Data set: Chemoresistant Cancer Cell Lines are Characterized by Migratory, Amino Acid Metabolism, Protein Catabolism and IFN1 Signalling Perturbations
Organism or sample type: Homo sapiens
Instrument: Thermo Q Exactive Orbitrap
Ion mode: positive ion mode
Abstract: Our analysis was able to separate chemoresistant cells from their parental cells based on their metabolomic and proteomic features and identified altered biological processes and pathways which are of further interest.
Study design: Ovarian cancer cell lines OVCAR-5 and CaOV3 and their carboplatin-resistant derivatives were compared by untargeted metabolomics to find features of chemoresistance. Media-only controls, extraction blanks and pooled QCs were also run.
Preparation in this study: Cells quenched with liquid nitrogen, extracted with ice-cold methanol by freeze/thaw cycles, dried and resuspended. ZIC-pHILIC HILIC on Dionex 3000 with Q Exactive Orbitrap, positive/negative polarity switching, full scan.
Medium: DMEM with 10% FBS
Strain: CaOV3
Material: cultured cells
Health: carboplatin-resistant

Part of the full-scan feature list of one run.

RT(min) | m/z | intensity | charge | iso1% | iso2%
10.42 | 261.1445 | 2.5e7 | 1 | 12 | -
10.50 | 130.0500 | 5.4e8 | 1 | 6 | 1
10.50 | 259.0924 | 1.9e8 | 1 | 12 | 2
10.50 | 152.0319 | 4.7e7 | 1 | 5 | -
10.50 | 281.0742 | 2.0e7 | 1 | 10 | -
10.51 | 303.0563 | 5.6e7 | 1 | 12 | -
10.51 | 171.0765 | 1.1e7 | - | - | -
10.51 | 193.0585 | 8.5e6 | - | - | -
10.53 | 454.0809 | 1.1e7 | 1 | 18 | -
10.62 | 130.0863 | 1.1e7 | - | - | -
10.66 | 132.1212 | 1.2e7 | - | - | -
10.71 | 302.1211 | 5.9e6 | - | - | -
10.72 | 86.0965 | 1.4e8 | 1 | 6 | -
10.72 | 132.0916 | 1.9e7 | 1 | 6 | -
10.72 | 132.1435 | 7.9e6 | - | - | -
10.72 | 118.0771 | 5.8e6 | - | - | -
10.75 | 140.0683 | 4.4e7 | - | - | -
10.75 | 132.1102 | 1.4e7 | - | - | -
10.75 | 235.1654 | 8.4e6 | - | - | -
10.77 | 174.0138 | 2.6e7 | 1 | 6 | -
10.77 | 325.0382 | 2.0e7 | 1 | 12 | -
10.77 | 133.0995 | 9.2e6 | - | - | -
10.78 | 132.1020 | 2.6e9 | 1 | 7 | -
10.78 | 118.0864 | 8.6e8 | - | - | -
10.78 | 86.0965 | 1.5e8 | - | - | -
10.78 | 257.1472 | 1.5e7 | 1 | 12 | -
10.78 | 476.0626 | 7.8e6 | 1 | 19 | -
10.80 | 176.0659 | 1.9e7 | 1 | 10 | -
10.80 | 627.0869 | 5.8e6 | - | - | -
10.83 | 119.0898 | 4.8e7 | - | - | -
10.83 | 132.0830 | 1.2e7 | - | - | -
10.83 | 132.1239 | 6.1e6 | - | - | -
10.83 | 118.0950 | 6.1e6 | - | - | -
10.84 | 132.0884 | 1.0e7 | - | - | -
10.84 | 327.0904 | 7.9e6 | - | - | -
10.86 | 118.0781 | 6.0e6 | - | - | -
10.86 | 132.0802 | 5.7e6 | - | - | -
10.87 | 132.1182 | 1.0e7 | - | - | -
10.89 | 195.9959 | 9.3e6 | 1 | 8 | -
10.92 | 190.0825 | 1.8e7 | 1 | 10 | -
